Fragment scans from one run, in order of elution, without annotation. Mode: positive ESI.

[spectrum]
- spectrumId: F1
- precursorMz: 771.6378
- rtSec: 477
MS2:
630.620 <100> 771.628 <94> 612.602 <33> 184.071 <13> 262.255 <6>

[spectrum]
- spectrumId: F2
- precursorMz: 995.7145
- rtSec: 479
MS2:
801.682 <100> 995.714 <22> 184.073 <16>

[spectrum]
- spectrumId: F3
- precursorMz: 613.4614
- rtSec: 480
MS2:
578.522 <100> 313.273 <27> 339.290 <23> 577.522 <22> 314.277 <21> 340.293 <20>
596.531 <9>

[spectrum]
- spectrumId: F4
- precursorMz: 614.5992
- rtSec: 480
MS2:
579.525 <100> 314.277 <18> 340.292 <15> 341.295 <14> 315.280 <11> 313.275 <10>
578.523 <8> 597.533 <7> 339.287 <7>

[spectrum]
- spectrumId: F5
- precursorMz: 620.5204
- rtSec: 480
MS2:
602.584 <100> 620.521 <96> 236.236 <35> 224.236 <7> 264.268 <7> 584.582 <6>

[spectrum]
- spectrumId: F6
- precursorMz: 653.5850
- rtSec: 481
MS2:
653.581 <100> 59.064 <35> 548.486 <14> 618.537 <8>

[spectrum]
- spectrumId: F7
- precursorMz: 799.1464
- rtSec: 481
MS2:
411.044 <100> 217.019 <52> 605.072 <33> 587.052 <13> 781.078 <13> 605.092 <4>

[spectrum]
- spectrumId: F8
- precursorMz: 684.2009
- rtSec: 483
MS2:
684.204 <100> 429.090 <33> 341.019 <24> 355.069 <12> 221.085 <6> 281.050 <4>
266.998 <4> 207.034 <3> 400.986 <2> 359.029 <2> 147.066 <2> 295.103 <2>
489.056 <2>

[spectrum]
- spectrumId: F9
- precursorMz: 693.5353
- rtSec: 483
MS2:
693.543 <100> 633.468 <29> 321.211 <4> 377.232 <4> 321.227 <3> 295.189 <2>

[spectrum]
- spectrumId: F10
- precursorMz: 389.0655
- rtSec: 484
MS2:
195.036 <100> 116.969 <39> 371.055 <17> 389.066 <6> 134.977 <4>

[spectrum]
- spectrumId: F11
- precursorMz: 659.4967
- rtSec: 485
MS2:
659.503 <100> 644.524 <3> 197.081 <2>

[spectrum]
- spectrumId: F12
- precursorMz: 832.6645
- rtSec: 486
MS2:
832.669 <100> 773.513 <15> 184.074 <9> 649.509 <8> 264.270 <3> 649.542 <2>
830.041 <2> 670.687 <1> 316.286 <1> 185.077 <1> 670.651 <1> 146.992 <1>

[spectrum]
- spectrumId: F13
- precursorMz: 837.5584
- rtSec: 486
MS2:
778.606 <100> 654.615 <60> 643.525 <38> 837.555 <15> 217.017 <11> 643.584 <7>

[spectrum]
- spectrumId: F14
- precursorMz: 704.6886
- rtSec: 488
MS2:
59.065 <100> 704.699 <64> 184.073 <54> 628.596 <49> 59.076 <23>

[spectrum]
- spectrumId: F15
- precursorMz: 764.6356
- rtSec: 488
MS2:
764.630 <100> 579.531 <100> 491.373 <41> 575.502 <17> 467.373 <13> 306.279 <11>
575.543 <6> 465.356 <6> 579.586 <6> 385.276 <5> 361.267 <5> 623.489 <5>
308.295 <5> 184.076 <5>

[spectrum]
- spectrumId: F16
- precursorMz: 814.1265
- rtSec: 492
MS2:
184.075 <100> 814.116 <12> 124.998 <7>

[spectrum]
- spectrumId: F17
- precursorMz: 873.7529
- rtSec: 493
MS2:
815.700 <100> 184.073 <20> 873.743 <12>

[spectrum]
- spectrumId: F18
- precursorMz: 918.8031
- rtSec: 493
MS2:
918.801 <100> 859.599 <6> 859.577 <4> 915.894 <3> 837.687 <3> 654.614 <3>
104.107 <2> 821.661 <2> 556.339 <2> 900.666 <1> 184.075 <1>

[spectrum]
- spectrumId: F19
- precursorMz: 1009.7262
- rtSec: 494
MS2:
815.700 <100> 1009.728 <24> 184.073 <16>

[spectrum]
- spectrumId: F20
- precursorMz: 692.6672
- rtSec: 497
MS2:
692.661 <100> 59.066 <14> 656.658 <12>

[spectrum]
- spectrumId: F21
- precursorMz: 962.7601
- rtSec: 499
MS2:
904.711 <100> 962.767 <84> 282.279 <47> 583.505 <10> 184.075 <9> 877.697 <9>
851.688 <7> 877.663 <6> 504.515 <5>

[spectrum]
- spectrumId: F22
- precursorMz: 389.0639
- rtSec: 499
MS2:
195.036 <100> 116.968 <42> 371.055 <18> 389.064 <5> 134.979 <5>

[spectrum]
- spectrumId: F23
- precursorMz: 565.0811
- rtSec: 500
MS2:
371.054 <100> 195.036 <29> 329.007 <12> 565.084 <9> 310.997 <6>

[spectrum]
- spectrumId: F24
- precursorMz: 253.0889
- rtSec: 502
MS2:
195.036 <100> 116.969 <74> 59.064 <35> 253.089 <7> 134.979 <6>

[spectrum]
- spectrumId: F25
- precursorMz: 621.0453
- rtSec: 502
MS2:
427.011 <100> 603.028 <61> 621.038 <57> 324.909 <35> 342.931 <7> 146.874 <6>
232.982 <4>

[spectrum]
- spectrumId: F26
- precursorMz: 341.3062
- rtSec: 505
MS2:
341.303 <100> 263.980 <11> 71.088 <8> 57.037 <4>

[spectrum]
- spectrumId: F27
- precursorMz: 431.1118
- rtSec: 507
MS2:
237.083 <100> 195.036 <74> 116.969 <25> 134.977 <8> 152.989 <5> 431.115 <4>

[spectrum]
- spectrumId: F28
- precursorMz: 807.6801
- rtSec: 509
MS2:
807.682 <100> 184.072 <99> 748.562 <31> 748.476 <25> 670.611 <23> 748.596 <21>
533.431 <17> 624.503 <17> 747.496 <16> 430.328 <16> 790.527 <13> 747.563 <12>
747.641 <12> 185.080 <11> 584.584 <11> 578.532 <11> 790.672 <8> 624.624 <8>
146.976 <7> 59.062 <5>

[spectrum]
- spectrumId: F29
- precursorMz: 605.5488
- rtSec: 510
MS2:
605.552 <100> 236.238 <13> 237.241 <6> 264.270 <6> 587.594 <6> 265.275 <5>
250.252 <4> 575.594 <3> 224.239 <2> 411.046 <2> 95.087 <1> 252.273 <1>
340.359 <1> 335.171 <1> 279.124 <1> 251.261 <1> 282.277 <1> 603.678 <1>
254.266 <1> 225.241 <1> 238.254 <1> 264.293 <1>

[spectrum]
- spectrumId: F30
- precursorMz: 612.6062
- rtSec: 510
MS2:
612.609 <100> 264.270 <62> 577.528 <26> 313.278 <16> 594.618 <13> 577.515 <12>
339.294 <10> 594.542 <5>

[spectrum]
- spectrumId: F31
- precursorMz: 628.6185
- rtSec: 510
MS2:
628.624 <100> 593.550 <10> 580.591 <5> 610.610 <5> 236.237 <4> 313.271 <4>
341.303 <3> 264.268 <3> 327.286 <2> 342.312 <1>

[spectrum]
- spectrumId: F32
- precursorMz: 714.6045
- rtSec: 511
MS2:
714.600 <100> 369.351 <58> 644.589 <40> 644.614 <11> 712.315 <8> 147.109 <7>
369.325 <6> 161.132 <6> 149.131 <5> 193.199 <4>

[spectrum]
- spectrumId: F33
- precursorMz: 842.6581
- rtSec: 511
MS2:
842.662 <100> 195.036 <72> 184.073 <12> 630.606 <6> 116.970 <5> 783.536 <5>
648.612 <4> 657.570 <3> 644.601 <3>

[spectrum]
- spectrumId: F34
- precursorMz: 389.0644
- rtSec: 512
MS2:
195.036 <100> 116.969 <37> 371.056 <16> 134.979 <6> 389.064 <5>

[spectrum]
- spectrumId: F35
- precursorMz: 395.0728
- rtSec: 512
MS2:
201.045 <100> 395.071 <67> 219.053 <12> 195.038 <11> 98.946 <11> 116.973 <9>
335.056 <8> 293.003 <7> 140.993 <7> 377.059 <5>

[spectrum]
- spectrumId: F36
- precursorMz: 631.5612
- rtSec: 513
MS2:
262.252 <100> 263.256 <87> 613.607 <41> 631.563 <36> 280.266 <26> 264.267 <25>
265.271 <24> 250.254 <12> 281.265 <12> 601.599 <9> 629.593 <7> 601.622 <6>
282.279 <5> 251.250 <4> 369.394 <4>

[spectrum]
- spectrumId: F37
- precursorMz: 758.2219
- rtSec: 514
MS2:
758.221 <100> 281.049 <16> 503.106 <12> 341.017 <9> 429.086 <9> 355.070 <7>
415.034 <4> 221.084 <4> 326.966 <3> 295.111 <2> 207.031 <2> 415.051 <2>
299.060 <2> 147.066 <1> 266.999 <1>

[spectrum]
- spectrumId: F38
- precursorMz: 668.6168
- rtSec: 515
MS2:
633.584 <100> 339.287 <60> 369.331 <57> 650.644 <25> 620.623 <9> 651.586 <6>

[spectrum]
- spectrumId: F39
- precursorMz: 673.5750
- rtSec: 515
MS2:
673.626 <100> 673.575 <65> 672.624 <11> 673.341 <4> 673.434 <3> 673.475 <2>
673.158 <1> 672.684 <1> 673.043 <1>

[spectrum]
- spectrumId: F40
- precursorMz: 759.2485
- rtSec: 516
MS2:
371.055 <100> 504.119 <93> 684.622 <55> 430.091 <54> 281.051 <50> 341.020 <37>
282.057 <36> 342.019 <29> 415.039 <28> 221.081 <24> 184.073 <24> 429.085 <21>
565.087 <21> 503.098 <21> 416.046 <20> 267.008 <14> 355.079 <13> 360.024 <11>
356.075 <8> 684.658 <8> 195.034 <6> 355.063 <5>

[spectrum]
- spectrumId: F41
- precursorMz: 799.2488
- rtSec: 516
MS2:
411.046 <100> 217.017 <56> 605.073 <40> 587.055 <24> 781.076 <9>

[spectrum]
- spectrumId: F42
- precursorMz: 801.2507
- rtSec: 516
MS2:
589.048 <100> 413.047 <81> 217.016 <67> 740.977 <54> 607.070 <40> 412.049 <38>
783.087 <36> 658.993 <34> 411.045 <32> 411.065 <21> 607.015 <17> 783.074 <16>
219.025 <16> 741.112 <13> 587.061 <11> 504.956 <10> 218.019 <10> 431.010 <10>
741.241 <9> 607.042 <9> 607.206 <9> 589.095 <8>

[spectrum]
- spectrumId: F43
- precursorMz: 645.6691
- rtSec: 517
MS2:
278.285 <100> 279.289 <96> 627.626 <30> 615.625 <13> 266.283 <11> 297.299 <9>
296.295 <8> 267.289 <8> 627.668 <6> 643.643 <4>

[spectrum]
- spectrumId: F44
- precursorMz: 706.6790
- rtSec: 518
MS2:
706.681 <100> 689.576 <37> 690.634 <21> 547.470 <20> 671.579 <18> 385.344 <17>
59.065 <16> 333.280 <13> 601.522 <10> 184.076 <8> 573.490 <7> 339.293 <5>
630.615 <5> 433.333 <4> 173.124 <4> 385.360 <4> 333.296 <4>

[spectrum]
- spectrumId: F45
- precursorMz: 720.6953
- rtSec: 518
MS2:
720.700 <100> 579.535 <43> 59.068 <10>

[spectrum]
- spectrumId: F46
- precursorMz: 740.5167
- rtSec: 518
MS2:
282.280 <100> 361.275 <62> 740.524 <33> 658.603 <11> 282.301 <10> 269.229 <7>

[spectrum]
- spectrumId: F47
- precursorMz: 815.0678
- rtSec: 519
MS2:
603.032 <100> 621.045 <89> 797.057 <62> 427.015 <57> 815.066 <49> 445.029 <15>
184.075 <11> 324.915 <8> 673.662 <7> 232.988 <5> 559.474 <4>

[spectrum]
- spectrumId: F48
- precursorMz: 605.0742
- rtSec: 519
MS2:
217.018 <100> 411.046 <82> 587.058 <24> 605.065 <10>

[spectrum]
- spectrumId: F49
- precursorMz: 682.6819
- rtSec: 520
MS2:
682.677 <100> 488.961 <23> 665.475 <18> 664.649 <18> 59.073 <4> 59.064 <3>

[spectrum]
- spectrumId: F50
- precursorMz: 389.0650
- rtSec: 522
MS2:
195.036 <100> 116.968 <35> 371.054 <14> 389.063 <6> 134.978 <4>

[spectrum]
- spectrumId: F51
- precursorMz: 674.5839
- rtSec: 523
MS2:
674.585 <100> 326.303 <5>

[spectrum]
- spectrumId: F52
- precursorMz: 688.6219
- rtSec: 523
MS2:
688.613 <100> 686.427 <4> 670.650 <3>

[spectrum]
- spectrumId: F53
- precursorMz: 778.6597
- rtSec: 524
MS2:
743.617 <100> 778.656 <81> 473.332 <29> 221.048 <26> 237.046 <10> 761.656 <8>
239.064 <7> 725.600 <6> 392.294 <6> 193.018 <6>

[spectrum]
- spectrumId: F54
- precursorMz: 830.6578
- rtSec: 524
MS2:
195.036 <100> 184.073 <32> 770.584 <8> 771.481 <7> 618.616 <5> 116.969 <5>

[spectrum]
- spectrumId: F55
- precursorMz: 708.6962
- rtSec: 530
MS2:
708.696 <100> 59.065 <15> 547.474 <6> 411.346 <6> 632.630 <4> 463.378 <3>
706.438 <3> 491.410 <3> 437.361 <3> 493.437 <2> 409.334 <2> 632.659 <2>
465.391 <1> 519.444 <1> 264.271 <1> 519.470 <1> 493.416 <1> 650.668 <1>
614.624 <1> 575.499 <1> 521.451 <1> 663.463 <1>

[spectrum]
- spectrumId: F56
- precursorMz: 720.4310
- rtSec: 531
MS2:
720.423 <100> 292.048 <39> 165.090 <32> 275.039 <9> 429.376 <8> 703.380 <7>
291.053 <5> 205.123 <2> 158.977 <2>

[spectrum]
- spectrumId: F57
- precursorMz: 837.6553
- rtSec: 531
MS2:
837.659 <100> 778.615 <18> 654.614 <8> 643.630 <5> 184.076 <3> 643.649 <2>
803.660 <2> 777.600 <1> 217.019 <1> 812.592 <1>

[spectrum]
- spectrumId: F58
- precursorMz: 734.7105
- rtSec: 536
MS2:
437.361 <100> 184.073 <67> 463.378 <55> 519.440 <52> 573.482 <48> 734.700 <39>
491.416 <39> 435.347 <39> 547.471 <38> 601.502 <34> 545.464 <26> 717.625 <15>
545.443 <15> 165.090 <12> 439.379 <11> 489.388 <11> 716.635 <10> 308.080 <10>
59.064 <8> 674.630 <7> 547.496 <7> 277.031 <6>

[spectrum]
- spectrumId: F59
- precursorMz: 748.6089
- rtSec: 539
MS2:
748.612 <100> 184.072 <10> 308.291 <3> 730.600 <3> 713.621 <3> 385.273 <3>
369.358 <2> 554.461 <2> 282.279 <2> 185.078 <1> 125.002 <1>

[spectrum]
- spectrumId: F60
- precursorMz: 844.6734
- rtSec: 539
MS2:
195.036 <100> 786.601 <32> 184.073 <27> 784.611 <20> 650.635 <9> 659.594 <7>
827.703 <6> 514.361 <6> 116.968 <6> 785.442 <6>

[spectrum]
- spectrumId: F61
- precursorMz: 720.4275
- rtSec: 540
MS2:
720.421 <100> 292.048 <21> 165.092 <14> 703.380 <6> 275.042 <2> 290.047 <2>
291.057 <2> 429.368 <1> 275.031 <1>

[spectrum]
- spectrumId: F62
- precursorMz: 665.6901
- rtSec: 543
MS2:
647.652 <100> 278.284 <22> 279.287 <16> 629.642 <10> 264.268 <6> 265.272 <4>

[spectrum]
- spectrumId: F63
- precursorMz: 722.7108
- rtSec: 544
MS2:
722.712 <100> 59.064 <13> 369.352 <5> 646.650 <4> 425.362 <2> 423.345 <1>
664.651 <1> 521.459 <1> 575.503 <1> 687.622 <1> 561.484 <1> 477.396 <1>
451.382 <1> 671.575 <1> 463.375 <1> 720.412 <1> 507.442 <1> 705.492 <1>
628.639 <1> 704.687 <1> 491.404 <1> 581.542 <1>

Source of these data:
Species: Homo sapiens
Material: plasma
Method: QTOF positive mode
Project: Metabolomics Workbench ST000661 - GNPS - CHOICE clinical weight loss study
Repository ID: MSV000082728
